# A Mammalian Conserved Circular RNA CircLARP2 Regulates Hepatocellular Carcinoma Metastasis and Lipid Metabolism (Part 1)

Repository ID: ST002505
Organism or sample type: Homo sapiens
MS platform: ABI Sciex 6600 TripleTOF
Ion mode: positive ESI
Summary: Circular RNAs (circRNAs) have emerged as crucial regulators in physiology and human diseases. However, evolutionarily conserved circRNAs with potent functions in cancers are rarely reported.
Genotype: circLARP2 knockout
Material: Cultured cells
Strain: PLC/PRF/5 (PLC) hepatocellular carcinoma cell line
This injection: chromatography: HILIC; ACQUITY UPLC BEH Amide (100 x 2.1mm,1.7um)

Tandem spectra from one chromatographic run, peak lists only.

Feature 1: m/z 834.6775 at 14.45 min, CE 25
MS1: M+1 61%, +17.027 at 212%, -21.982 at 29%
Peak m/z | 184.0731 | 185.0770 | 186.0780 | 747.4899 | 834.6774
height | 5 | 1 | 1 | 1 | 100

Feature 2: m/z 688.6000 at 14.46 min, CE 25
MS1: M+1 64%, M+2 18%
Peak m/z | 81.0702 | 89.0598 | 95.0856 | 107.0844 | 109.1010 | 121.1242 | 133.0854 | 184.0729 | 214.0866 | 239.9237 | 293.7382 | 361.0262 | 461.8811 | 647.6121
height | 33 | 62 | 56 | 27 | 52 | 28 | 69 | 57 | 65 | 29 | 28 | 50 | 35 | 100

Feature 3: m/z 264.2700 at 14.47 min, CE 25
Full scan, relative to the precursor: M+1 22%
Peak m/z | 80.9479 | 82.0653 | 100.0760 | 128.9534 | 135.0023 | 241.9864 | 246.1850 | 246.2288 | 264.2679
height | 1 | 1 | 1 | 1 | 1 | 1 | 2 | 1 | 100

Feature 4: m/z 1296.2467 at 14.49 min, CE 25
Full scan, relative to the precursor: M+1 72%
Peak m/z | 646.6096 | 647.6111 | 670.6101 | 671.6143 | 672.6254
height | 55 | 5 | 5 | 12 | 100

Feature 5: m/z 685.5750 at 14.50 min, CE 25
Peak m/z | 91.0578 | 225.0431 | 239.0949 | 317.2085 | 355.0686 | 356.0710 | 359.0265 | 360.0277 | 361.0274 | 429.0863 | 430.0881 | 431.0841 | 468.4119
height | 42 | 42 | 65 | 83 | 64 | 50 | 96 | 100 | 57 | 61 | 84 | 54 | 47

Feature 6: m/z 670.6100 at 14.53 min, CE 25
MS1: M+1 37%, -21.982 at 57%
Peak m/z | 652.6536 | 670.6091
height | 1 | 100

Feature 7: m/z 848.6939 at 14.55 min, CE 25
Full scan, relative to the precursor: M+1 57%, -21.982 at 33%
Peak m/z | 184.0731 | 848.6926
height | 3 | 100

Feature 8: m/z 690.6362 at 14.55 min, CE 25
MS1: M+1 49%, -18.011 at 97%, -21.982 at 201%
Peak m/z | 184.0730 | 690.6359
height | 4 | 100

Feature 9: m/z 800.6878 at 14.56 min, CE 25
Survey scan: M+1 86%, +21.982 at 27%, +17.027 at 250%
Peak m/z | 184.0729 | 800.6818
height | 100 | 5

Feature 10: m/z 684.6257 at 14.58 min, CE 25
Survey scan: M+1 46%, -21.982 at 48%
Peak m/z | 684.6248
height | 100

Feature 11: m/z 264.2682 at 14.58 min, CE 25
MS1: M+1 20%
Peak m/z | 82.0656 | 264.2679
height | 1 | 100

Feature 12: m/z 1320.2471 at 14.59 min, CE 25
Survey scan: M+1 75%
Peak m/z | 658.6096 | 684.6250
height | 57 | 100
